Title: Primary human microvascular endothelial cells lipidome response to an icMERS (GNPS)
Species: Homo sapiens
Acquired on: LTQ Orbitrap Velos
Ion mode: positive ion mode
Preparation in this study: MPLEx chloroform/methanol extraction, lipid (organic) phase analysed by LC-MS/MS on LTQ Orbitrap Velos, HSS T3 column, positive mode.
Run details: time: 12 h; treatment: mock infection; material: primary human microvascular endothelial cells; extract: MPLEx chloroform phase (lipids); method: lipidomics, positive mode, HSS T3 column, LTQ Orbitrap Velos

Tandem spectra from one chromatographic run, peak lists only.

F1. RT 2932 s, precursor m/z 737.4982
'184.0764','301'
'199.1562','320'
'227.1487','270'
'255.2928','238'
'281.2427','235'
'283.2842','642'
'309.3712','246'
'311.2968','256'
'482.5264','288'
'483.4929','260'
'552.6044','704'
'596.6236','1000'
'678.5945','226'
'719.3200','219'

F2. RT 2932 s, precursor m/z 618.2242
'95.0851','88'
'104.1066','139'
'140.1054','48'
'151.1472','56'
'250.2370','51'
'326.1623','73'
'343.2192','54'
'434.3425','52'
'458.7286','49'
'506.3591','62'
'558.3938','83'
'564.6408','75'
'618.2253','1000'

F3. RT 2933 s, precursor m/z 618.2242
'421.2741','82'
'454.1826','57'
'520.7169','60'
'557.6172','99'
'558.6340','172'
'559.5870','99'
'560.6223','87'
'561.6367','74'
'581.6501','125'
'582.6405','77'
'583.5107','83'
'599.6336','1000'
'600.6475','643'
'601.4774','195'

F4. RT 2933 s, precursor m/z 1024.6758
'133.0858','112'
'199.1687','90'
'227.2000','609'
'255.2313','171'
'281.2459','117'
'283.2618','623'
'288.2891','59'
'309.2776','1000'
'311.2910','108'
'615.2827','58'
'634.5872','57'
'692.4597','60'
'895.0446','58'
'973.8207','59'

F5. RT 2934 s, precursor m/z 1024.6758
'227.1777','123'
'283.2010','256'
'309.2271','734'
'520.4848','567'
'538.5626','164'
'682.6869','78'
'700.5423','80'
'844.5540','115'
'862.6967','206'
'866.7727','71'
'994.7067','390'
'1006.1329','117'
'1006.7969','1000'
'1007.9160','71'

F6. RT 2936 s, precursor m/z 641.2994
'267.2086','102'
'339.9756','53'
'341.3787','52'
'355.3737','56'
'529.5074','69'
'539.4417','52'
'557.5197','44'
'567.4454','51'
'585.4593','1000'
'596.4207','48'
'606.5659','40'
'622.5847','113'
'623.5418','382'
'624.3057','282'

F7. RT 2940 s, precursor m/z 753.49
'146.9814','560'
'184.0729','1000'
'185.0768','101'
'227.2016','24'
'269.2467','41'
'309.2781','55'
'362.2753','25'
'390.3064','31'
'547.4723','106'
'548.4739','226'
'569.4526','317'
'570.4555','681'
'693.4449','157'
'694.4487','474'

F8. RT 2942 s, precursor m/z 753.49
'184.1094','62'
'364.2981','44'
'392.3909','35'
'393.2895','28'
'569.5319','97'
'570.5121','165'
'612.7363','28'
'693.5504','697'
'694.5575','1000'
'695.6509','41'
'706.5511','34'
'734.7621','30'
'735.7197','90'
'736.4645','76'

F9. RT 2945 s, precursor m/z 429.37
'165.1025','61'
'173.1725','39'
'201.1341','304'
'202.1077','16'
'205.0763','17'
'219.1439','36'
'341.0241','1000'
'342.0237','182'
'359.0103','114'
'360.1090','24'
'373.2760','50'
'401.4167','16'
'411.3895','62'
'412.3324','14'

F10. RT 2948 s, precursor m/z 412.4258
'123.0798','20'
'301.1873','44'
'310.2720','21'
'338.3142','60'
'342.2501','45'
'351.3970','28'
'352.3811','36'
'356.2070','61'
'377.3566','124'
'380.4155','22'
'384.4456','30'
'394.4259','1000'
'395.3722','218'
'412.4299','318'

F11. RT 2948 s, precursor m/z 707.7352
'124.9994','49'
'184.0727','1000'
'185.0764','249'
'186.0769','152'
'187.0794','20'
'199.8331','12'
'276.0380','14'
'340.0030','48'
'341.0060','15'
'354.3718','152'
'501.3076','14'
'595.3537','77'
'651.4127','41'
'674.4631','12'

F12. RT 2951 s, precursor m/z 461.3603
'85.1194','295'
'99.1061','340'
'113.1389','74'
'141.1250','690'
'149.0039','89'
'155.1745','614'
'167.0927','17'
'289.1160','1000'
'301.9272','28'
'303.1711','907'
'307.2001','281'
'307.8893','13'
'321.2332','271'
'443.5362','41'

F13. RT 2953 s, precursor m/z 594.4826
'104.1065','1000'
'124.9995','47'
'184.0730','238'
'576.4745','11'
'594.4843','535'

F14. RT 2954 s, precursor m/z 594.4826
'184.1001','145'
'517.3113','94'
'531.5749','113'
'535.4923','100'
'536.7184','138'
'537.4609','183'
'538.2578','1000'
'548.9050','142'
'549.5441','711'
'559.3875','175'
'575.5167','110'
'576.5541','795'
'577.4806','879'
'585.3846','157'

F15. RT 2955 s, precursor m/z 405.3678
'123.1643','19'
'136.9838','13'
'149.1518','22'
'181.2193','12'
'205.1212','12'
'251.2497','17'
'289.1486','14'
'293.2206','1000'
'294.2445','81'
'307.3762','13'
'349.3476','18'
'377.3161','25'
'387.3701','151'
'388.2922','18'

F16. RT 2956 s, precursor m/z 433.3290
'99.1065','158'
'127.0888','684'
'141.1332','686'
'149.0403','355'
'275.1086','1000'
'289.1674','790'
'293.1628','280'
'307.1615','313'
'343.0036','125'
'344.0141','117'
'345.0429','448'
'363.2485','104'
'377.4148','160'
'415.4459','513'

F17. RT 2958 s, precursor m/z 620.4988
'104.1065','1000'
'124.9994','37'
'184.0729','214'
'313.2721','10'
'602.4878','12'
'620.4998','615'

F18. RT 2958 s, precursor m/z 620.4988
'184.1862','101'
'308.1782','378'
'313.2848','131'
'364.3637','78'
'543.3882','90'
'560.4780','73'
'561.5416','113'
'564.4131','183'
'565.3958','116'
'575.5926','63'
'584.5936','114'
'601.6700','208'
'602.5339','1000'
'603.4767','204'

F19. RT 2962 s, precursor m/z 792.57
'184.0495','144'
'605.6149','151'
'606.6363','170'
'607.6028','1000'
'608.2221','13'
'651.5638','108'
'774.6283','48'
'775.7204','11'

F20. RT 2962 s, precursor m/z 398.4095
'142.1584','43'
'170.1901','69'
'268.2992','82'
'296.3304','89'
'300.3256','65'
'326.3778','95'
'338.3766','81'
'342.3369','41'
'343.0700','59'
'352.3925','52'
'354.3699','49'
'368.3878','154'
'370.4032','1000'
'380.3877','564'

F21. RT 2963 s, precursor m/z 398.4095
'199.1019','57'
'298.1336','41'
'299.1996','287'
'300.2901','78'
'310.3641','57'
'326.3631','91'
'352.2996','87'
'354.4056','106'
'356.4177','49'
'368.3521','187'
'369.3134','41'
'370.4174','835'
'380.4113','1000'
'381.3936','327'

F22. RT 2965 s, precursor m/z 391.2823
'97.1176','23'
'109.1453','21'
'111.0353','14'
'113.1369','316'
'123.1646','20'
'148.9913','1000'
'163.2061','19'
'167.0253','180'
'191.1769','16'
'205.2508','13'
'261.0141','176'
'279.1581','911'
'335.2811','45'
'373.4360','155'

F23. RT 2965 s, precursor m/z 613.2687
'203.1826','11'
'221.1599','14'
'239.2490','320'
'269.2658','26'
'327.2569','259'
'339.9725','173'
'482.5568','23'
'555.5932','16'
'556.3833','16'
'557.3977','53'
'577.5961','12'
'594.5974','141'
'596.1100','1000'

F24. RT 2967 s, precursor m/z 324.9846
'123.1566','84'
'135.1290','70'
'137.1714','98'
'213.2029','59'
'237.2932','112'
'253.2206','91'
'265.3299','103'
'267.2550','332'
'269.2160','85'
'280.2511','228'
'283.2473','69'
'293.2063','79'
'306.3662','88'
'307.2646','1000'

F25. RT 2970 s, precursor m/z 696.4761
'221.1529','518'
'222.1566','214'
'363.1713','712'
'364.1743','679'
'419.2332','287'
'420.2368','311'
'472.1954','207'
'527.2542','302'
'528.2567','647'
'536.2997','197'
'583.3168','256'
'584.3199','1000'
'592.3616','256'
'640.3824','724'

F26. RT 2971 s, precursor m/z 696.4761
'363.1969','11'
'419.2690','30'
'420.2313','34'
'475.2527','30'
'476.3214','59'
'583.4598','12'
'584.3537','45'
'622.3936','20'
'633.4714','47'
'639.4119','58'
'640.4393','441'
'648.4915','312'
'678.6855','88'
'679.5209','1000'

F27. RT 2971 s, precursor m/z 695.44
'184.0728','185'
'193.1584','87'
'221.1530','482'
'363.1710','817'
'419.2335','571'
'471.1904','128'
'475.2960','125'
'527.2539','559'
'535.2952','130'
'583.3168','1000'
'591.3586','225'
'639.3792','931'
'647.4213','164'
'695.4409','329'

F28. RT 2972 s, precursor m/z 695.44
'363.1413','42'
'419.2142','139'
'475.2963','182'
'537.3455','12'
'565.4003','19'
'583.3473','123'
'591.4059','11'
'593.5270','12'
'611.4051','19'
'621.4355','51'
'639.4244','1000'
'647.4766','641'
'661.4842','19'
'677.4842','78'

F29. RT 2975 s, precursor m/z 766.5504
'184.0903','92'
'341.3093','69'
'375.1942','112'
'392.3842','41'
'580.6630','69'
'581.6415','198'
'625.5389','1000'
'647.5563','40'
'668.4631','45'
'679.4116','647'
'707.4780','52'
'720.5217','50'
'748.5724','291'
'749.5170','388'

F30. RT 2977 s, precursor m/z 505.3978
'123.1422','60'
'364.3717','47'
'393.2321','56'
'403.0643','44'
'404.0374','45'
'407.4895','44'
'435.5124','41'
'447.4854','109'
'448.4717','170'
'449.3574','577'
'459.5294','66'
'487.4504','1000'
'488.5013','212'
'497.4728','54'

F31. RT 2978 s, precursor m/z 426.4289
'114.0911','69'
'146.0812','43'
'308.3297','51'
'324.3600','61'
'326.3389','32'
'326.3723','35'
'340.3571','32'
'366.3732','153'
'378.4102','92'
'380.3879','46'
'384.3827','805'
'396.4184','1000'
'408.4176','152'
'426.4311','456'

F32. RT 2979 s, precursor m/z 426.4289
'146.1533','34'
'269.1132','22'
'283.2918','22'
'366.3922','294'
'368.4427','33'
'378.3913','62'
'379.8638','16'
'384.3880','384'
'391.3861','76'
'396.4601','422'
'397.4586','36'
'398.4559','22'
'408.4695','422'
'409.4017','1000'

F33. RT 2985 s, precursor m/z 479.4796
'109.0818','473'
'111.1077','388'
'123.1147','492'
'125.1429','433'
'137.1423','333'
'139.1469','236'
'151.1380','732'
'165.1382','341'
'179.2082','283'
'191.1522','198'
'193.1871','558'
'423.2772','612'
'443.5063','500'
'461.4974','1000'

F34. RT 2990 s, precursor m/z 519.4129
'122.9981','51'
'151.1721','37'
'193.2205','37'
'237.9795','36'
'281.3016','34'
'355.3225','50'
'432.4649','39'
'459.4069','54'
'461.3918','50'
'463.3539','107'
'473.5152','50'
'483.3082','68'
'501.4943','1000'
'502.5177','75'

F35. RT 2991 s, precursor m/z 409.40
'97.1261','52'
'123.1138','63'
'227.1523','72'
'241.2213','60'
'255.3020','68'
'283.1967','73'
'297.2554','79'
'311.3350','63'
'325.3911','88'
'353.3030','117'
'367.3444','144'
'391.4309','1000'
'392.4005','110'
'409.3967','443'

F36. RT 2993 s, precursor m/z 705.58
'124.9995','40'
'184.0730','1000'
'185.0764','260'
'186.0771','107'

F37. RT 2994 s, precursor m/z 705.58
'184.0215','1000'
'185.0020','246'
'186.0380','85'
'686.6178','47'
'687.6011','117'
'705.5756','14'

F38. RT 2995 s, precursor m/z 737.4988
'184.0564','258'
'482.4383','331'
'483.4588','329'
'552.5831','1000'
'554.5877','98'
'569.5104','119'
'596.6111','167'
'625.5258','123'
'678.6556','452'
'679.5749','883'
'718.4665','103'
'719.6403','137'
'720.4863','152'
'728.9830','96'

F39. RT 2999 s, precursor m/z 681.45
'552.5588','14'
'553.3909','14'
'568.4327','41'
'569.4130','73'
'606.6038','15'
'607.5543','63'
'608.5386','14'
'609.4816','69'
'623.7941','19'
'624.5280','157'
'625.4847','712'
'661.6192','18'
'663.5186','1000'
'664.1619','47'

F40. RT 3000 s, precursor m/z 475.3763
'85.1049','211'
'99.1368','296'
'113.1398','180'
'141.0939','402'
'169.1435','164'
'289.0896','311'
'303.0842','370'
'307.2337','388'
'317.1448','178'
'321.2081','289'
'335.2084','290'
'417.4329','116'
'419.2025','1000'
'457.4632','373'

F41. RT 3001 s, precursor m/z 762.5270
'95.0850','26'
'109.1007','20'
'121.1009','27'
'124.9995','19'
'131.0854','18'
'135.1165','24'
'184.0729','1000'
'185.0764','55'
'186.0774','18'
'227.2005','20'
'237.2211','23'
'255.2312','25'
'577.5165','201'
'621.4855','186'

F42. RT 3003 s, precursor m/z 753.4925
'146.9813','306'
'184.0730','1000'
'185.0767','83'
'186.0738','41'
'547.4700','36'
'548.4746','105'
'561.2361','23'
'569.4529','112'
'570.4559','223'
'647.4209','42'
'648.4169','32'
'649.4269','224'
'694.4517','50'
'744.0654','23'

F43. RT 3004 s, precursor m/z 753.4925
'184.0454','207'
'392.2516','71'
'569.4987','132'
'570.5327','189'
'612.6518','75'
'649.4605','159'
'680.4905','89'
'693.4957','777'
'694.4619','1000'
'695.4977','133'
'706.5695','121'
'707.4924','551'
'735.6171','158'
'736.4088','65'

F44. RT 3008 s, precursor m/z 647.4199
'479.3093','38'
'535.3546','115'
'536.3768','16'
'591.4385','1000'
'592.5717','26'
'629.6613','20'

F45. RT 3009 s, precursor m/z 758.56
'184.0772','1000'
'185.0221','252'
'186.0619','104'
'617.6645','17'
'740.7394','37'

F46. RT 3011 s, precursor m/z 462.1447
'123.1165','89'
'147.0646','64'
'149.0446','153'
'151.0266','58'
'185.8120','62'
'195.1791','71'
'212.2636','63'
'341.0165','302'
'342.0174','1000'
'351.3232','193'
'359.0271','200'
'360.0273','759'
'396.8091','66'
'430.0863','267'

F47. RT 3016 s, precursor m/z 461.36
'85.1158','374'
'99.0915','387'
'113.1513','77'
'141.1412','685'
'149.0268','77'
'155.1893','672'
'195.1680','35'
'289.0437','1000'
'301.9966','62'
'303.1354','943'
'307.2166','355'
'321.2520','297'
'443.3950','55'
'445.0942','41'

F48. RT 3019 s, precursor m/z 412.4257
'95.1327','24'
'141.1412','35'
'282.3352','85'
'300.3259','401'
'301.2921','104'
'326.3092','48'
'327.3463','20'
'351.4146','23'
'356.4218','57'
'367.4507','35'
'370.3669','46'
'377.4315','50'
'394.4409','1000'
'395.4829','145'

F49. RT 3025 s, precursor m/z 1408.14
'367.1100','16'
'685.6394','23'
'686.6608','31'
'703.6495','751'
'704.6521','1000'
'705.6309','285'
'717.6780','37'
'718.7290','43'
'719.7372','17'
'807.8728','11'
'886.7445','474'
'887.7429','719'
'888.7148','278'

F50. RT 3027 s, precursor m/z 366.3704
'142.1620','53'
'170.2142','131'
'184.2364','174'
'198.2451','256'
'212.1665','438'
'240.2041','600'
'254.2470','844'
'282.3175','950'
'296.2943','886'
'310.3365','1000'
'311.2026','59'
'321.3350','67'
'339.3422','77'
'348.3563','504'

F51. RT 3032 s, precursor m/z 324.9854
'109.1395','126'
'123.1625','131'
'137.1539','153'
'151.1694','103'
'167.1584','70'
'227.2756','82'
'267.3148','174'
'269.1890','212'
'280.2443','173'
'283.2470','78'
'289.2540','182'
'293.3358','66'
'306.3098','170'
'307.3410','1000'

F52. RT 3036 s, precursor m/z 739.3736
'184.0195','50'
'365.3091','34'
'383.4258','12'
'597.4724','21'
'598.4703','288'
'647.5104','13'
'648.5004','21'
'681.5659','15'
'720.2167','11'
'721.5993','161'
'722.3466','1000'

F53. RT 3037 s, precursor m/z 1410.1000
'685.7233','23'
'703.6663','593'
'704.6775','368'
'705.8413','79'
'706.6249','753'
'707.5831','410'
'717.6465','38'
'718.7181','22'
'720.6106','84'
'721.6171','46'
'886.7361','26'
'887.8104','41'
'889.6702','1000'
'890.6530','568'

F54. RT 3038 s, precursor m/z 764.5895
'184.0132','183'
'577.5626','69'
'578.6978','91'
'579.5471','913'
'623.4893','1000'
'666.6049','22'
'688.6666','17'
'705.9738','59'
'706.5825','741'
'729.2017','18'
'746.5002','65'
'747.5880','27'

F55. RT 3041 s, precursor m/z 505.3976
'137.1406','78'
'165.1427','69'
'175.1483','60'
'296.3683','54'
'432.3632','73'
'445.4932','105'
'447.4268','80'
'449.2990','197'
'461.4918','64'
'469.4423','145'
'475.5374','207'
'486.6754','158'
'487.4944','1000'
'488.4257','392'

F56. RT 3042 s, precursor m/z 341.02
'324.9857','113'
'326.9648','8'
'341.0170','1000'

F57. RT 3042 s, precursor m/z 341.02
'97.1271','135'
'109.1399','71'
'113.1276','31'
'123.1631','56'
'137.0759','28'
'266.2784','33'
'281.1343','49'
'305.2427','33'
'322.3109','90'
'323.3522','133'
'324.9775','1000'
'326.0074','600'
'327.1339','32'

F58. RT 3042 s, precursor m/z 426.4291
'116.0705','80'
'116.1061','29'
'146.0800','53'
'266.2802','23'
'272.2953','43'
'324.9712','22'
'340.3858','25'
'356.3787','23'
'378.4082','67'
'380.3847','33'
'384.3828','622'
'396.4184','771'
'408.4188','1000'
'426.4296','589'

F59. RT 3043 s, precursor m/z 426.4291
'146.1192','24'
'272.2848','30'
'339.3240','21'
'352.4232','21'
'356.4293','23'
'370.3542','38'
'380.4147','53'
'384.3644','249'
'391.4430','40'
'396.4152','245'
'397.4198','17'
'398.3744','34'
'408.4398','759'
'409.3798','1000'

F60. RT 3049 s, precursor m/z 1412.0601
'703.6761','59'
'704.6897','112'
'705.9563','152'
'706.6470','1000'
'707.6116','149'
'708.5963','91'
'709.6575','25'
'720.5947','151'
'721.6434','17'
'889.6666','133'
'890.7178','169'
'891.7229','155'
'892.7386','35'
'1353.1232','25'

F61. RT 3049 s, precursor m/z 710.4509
'97.0129','13'
'98.9832','17'
'124.9994','82'
'127.0034','19'
'149.9935','13'
'184.0728','1000'
'185.0764','477'
'186.0770','477'
'187.0810','106'
'188.0800','21'
'196.0879','12'
'276.9701','13'
'392.9458','16'
'596.6192','13'

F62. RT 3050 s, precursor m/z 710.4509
'184.0742','264'
'185.0698','128'
'186.1040','105'
'187.0573','33'
'626.6638','15'
'647.5085','1000'
'648.3347','22'
'654.5172','25'
'675.0739','13'
'691.9340','15'
'692.7431','29'
'693.6658','25'

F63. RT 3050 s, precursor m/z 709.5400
'124.9990','12'
'184.0728','1000'
'185.0764','374'
'186.0770','305'
'187.0807','40'
'709.5357','25'

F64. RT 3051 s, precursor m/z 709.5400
'184.0446','1000'
'185.0294','409'
'186.0307','305'
'187.1240','41'
'653.3731','39'
'691.7733','22'

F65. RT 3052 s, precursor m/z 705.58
'124.9992','22'
'184.0728','1000'
'185.0764','266'
'186.0771','117'

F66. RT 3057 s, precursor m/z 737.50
'135.9395','36'
'184.0728','1000'
'185.0758','154'
'201.9469','31'
'230.1580','32'
'236.0811','32'
'277.0928','37'
'312.3408','30'
'366.3317','31'
'552.5052','122'
'605.3743','57'
'636.2856','32'
'661.4360','212'
'670.2996','47'

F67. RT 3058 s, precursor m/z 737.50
'184.0880','296'
'551.5300','87'
'552.5189','811'
'611.5402','40'
'639.5494','89'
'650.3651','56'
'661.6578','89'
'678.9705','192'
'679.6055','1000'
'681.4413','65'
'718.9434','39'
'719.7811','121'
'720.6017','66'
'727.8241','41'

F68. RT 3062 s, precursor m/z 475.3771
'113.1126','183'
'141.1198','337'
'149.0858','68'
'155.1713','222'
'169.1609','210'
'289.1008','507'
'303.1629','313'
'307.2965','211'
'317.1346','336'
'321.2937','152'
'335.1990','160'
'363.1510','99'
'419.2329','1000'
'457.4395','299'

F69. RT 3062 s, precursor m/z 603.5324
'93.0693','279'
'95.0849','1000'
'97.1006','505'
'107.0851','292'
'109.1007','652'
'111.1163','226'
'121.1007','694'
'123.1164','281'
'135.1164','666'
'149.1320','340'
'163.1479','119'
'247.2413','168'
'265.2513','241'
'603.5302','258'

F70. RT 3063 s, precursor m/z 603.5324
'135.0451','91'
'149.1617','60'
'247.2369','189'
'265.2515','1000'
'266.2513','60'
'321.2327','213'
'339.3956','49'
'341.3623','61'
'529.5535','164'
'545.6322','75'
'547.4079','131'
'567.6060','58'
'585.5548','394'
'586.5403','45'

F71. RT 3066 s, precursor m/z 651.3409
'277.2411','89'
'281.2744','28'
'295.2615','789'
'309.3016','35'
'321.9914','370'
'341.3813','35'
'371.0714','15'
'538.3289','18'
'539.3661','35'
'594.3636','153'
'595.3265','583'
'632.6736','55'
'633.6791','283'
'634.3333','1000'

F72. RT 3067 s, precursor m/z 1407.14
'685.6438','34'
'686.6810','14'
'703.0789','59'
'703.7223','1000'
'704.6749','532'
'717.6891','46'
'718.6874','27'
'806.7931','14'
'885.3920','10'
'886.7433','687'
'887.7507','419'

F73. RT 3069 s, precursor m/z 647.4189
'479.2328','97'
'535.2956','678'
'591.3580','1000'
'647.4203','834'

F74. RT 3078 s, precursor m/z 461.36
'83.1147','50'
'113.1246','50'
'141.1838','441'
'149.0628','48'
'155.1072','384'
'177.1543','42'
'195.0916','106'
'289.1754','740'
'303.2263','386'
'307.2317','205'
'321.2246','139'
'443.4883','115'
'445.1040','1000'
'445.9883','39'

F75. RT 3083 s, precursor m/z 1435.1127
'685.6030','19'
'703.6245','591'
'704.6682','33'
'717.7343','36'
'729.6902','16'
'730.6432','39'
'731.7497','60'
'732.6183','815'
'746.6609','86'
'856.6641','16'
'886.7013','17'
'913.7872','36'
'914.9224','109'
'915.7122','1000'

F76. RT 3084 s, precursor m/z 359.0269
'163.1100','307'
'173.1290','361'
'191.1502','677'
'233.0805','228'
'239.2279','308'
'267.1932','292'
'284.3333','404'
'298.3509','353'
'301.0954','387'
'303.2034','1000'
'313.3140','313'
'340.3568','370'
'341.2584','436'
'342.2503','868'

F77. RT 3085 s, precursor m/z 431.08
'147.0651','86'
'149.0444','256'
'150.0433','35'
'151.0411','83'
'167.0550','29'
'225.0423','34'
'326.9835','43'
'341.0169','219'
'342.0173','233'
'343.0145','1000'
'359.0273','139'
'360.0280','157'
'361.0251','711'
'431.0861','222'

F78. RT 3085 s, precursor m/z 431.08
'341.0430','157'
'342.0345','144'
'343.0028','1000'
'343.7315','37'
'358.9230','27'
'360.1079','20'
'360.9807','114'
'413.3601','17'

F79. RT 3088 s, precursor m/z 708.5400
'124.9994','25'
'184.0729','1000'
'185.0764','245'
'186.0771','105'

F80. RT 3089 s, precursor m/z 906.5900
'227.2503','627'
'309.3664','937'
'310.3693','947'
'629.7618','422'
'646.6585','440'
'701.3299','373'
'728.6887','498'
'830.7186','625'
'847.7927','569'
'848.8348','597'
'871.8980','629'
'878.7838','381'
'888.9443','992'
'889.8548','1000'

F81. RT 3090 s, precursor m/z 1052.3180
'95.0849','66'
'109.1008','48'
'121.1006','45'
'123.1166','34'
'135.1162','43'
'227.1999','71'
'255.2312','109'
'275.2731','64'
'283.2625','116'
'293.2835','111'
'303.2677','51'
'311.2941','55'
'321.2783','64'
'340.0039','1000'

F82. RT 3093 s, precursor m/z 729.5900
'184.0578','1000'
'546.4971','54'
'669.5806','70'
'670.5076','477'
'671.5997','14'
'711.6337','144'

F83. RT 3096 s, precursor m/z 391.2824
'71.0908','133'
'109.0716','18'
'113.1319','298'
'137.1794','16'
'149.0225','1000'
'167.0128','188'
'260.0346','13'
'261.0885','146'
'277.7457','15'
'279.1442','844'
'289.3176','15'
'307.3788','21'
'335.3591','13'
'373.3853','148'

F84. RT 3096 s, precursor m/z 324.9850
'324.3615','123'
'324.8867','6'
'324.9041','6'
'324.9857','1000'
'325.0468','6'
'325.0616','5'
'325.0808','6'
'325.0983','5'
'325.3327','14'
'325.3642','31'

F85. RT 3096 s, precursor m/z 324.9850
'127.1702','63'
'181.1096','61'
'237.1721','66'
'241.1426','101'
'251.2915','66'
'265.2126','60'
'267.0483','286'
'279.2248','181'
'280.0860','80'
'283.2745','87'
'289.3311','182'
'293.3065','156'
'306.7469','360'
'307.3779','1000'

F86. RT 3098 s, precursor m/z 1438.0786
'706.5659','916'
'707.5289','86'
'720.5814','136'
'721.5691','14'
'730.6885','21'
'732.5681','1000'
'733.5570','92'
'746.6008','139'
'747.5778','15'
'889.6171','54'
'915.6704','60'
'916.6599','21'
'917.7212','15'
'1379.0265','47'

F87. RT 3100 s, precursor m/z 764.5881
'184.0593','179'
'526.3649','17'
'577.5690','36'
'578.6245','51'
'579.5955','377'
'623.5537','1000'
'706.5971','400'
'746.5182','26'
'747.6441','11'

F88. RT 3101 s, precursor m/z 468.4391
'102.0908','8'
'123.1165','19'
'184.0729','17'
'184.1688','10'
'311.2935','113'
'328.3202','153'
'368.3513','646'
'412.3777','28'
'468.4398','1000'

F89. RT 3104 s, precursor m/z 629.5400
'203.1375','33'
'269.3197','36'
'270.2166','51'
'271.3105','68'
'341.2893','1000'
'342.3003','668'
'343.3109','401'
'345.2877','76'
'517.4641','37'
'573.2414','42'
'593.6358','45'
'610.6801','36'
'611.5374','222'
'612.2845','92'

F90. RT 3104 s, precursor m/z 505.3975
'95.0847','418'
'109.1009','985'
'111.1161','370'
'123.1164','1000'
'137.1318','607'
'179.1530','349'
'182.1083','321'
'298.3452','491'
'335.0945','287'
'424.1956','290'
'443.4023','296'
'449.3555','645'
'470.9129','273'

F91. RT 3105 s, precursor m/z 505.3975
'123.1638','60'
'137.1779','39'
'193.1489','37'
'392.4709','105'
'432.4904','78'
'447.4533','67'
'449.4471','122'
'459.5085','51'
'469.5050','60'
'475.4266','171'
'477.5693','49'
'487.5042','1000'
'488.5145','244'
'496.8593','30'
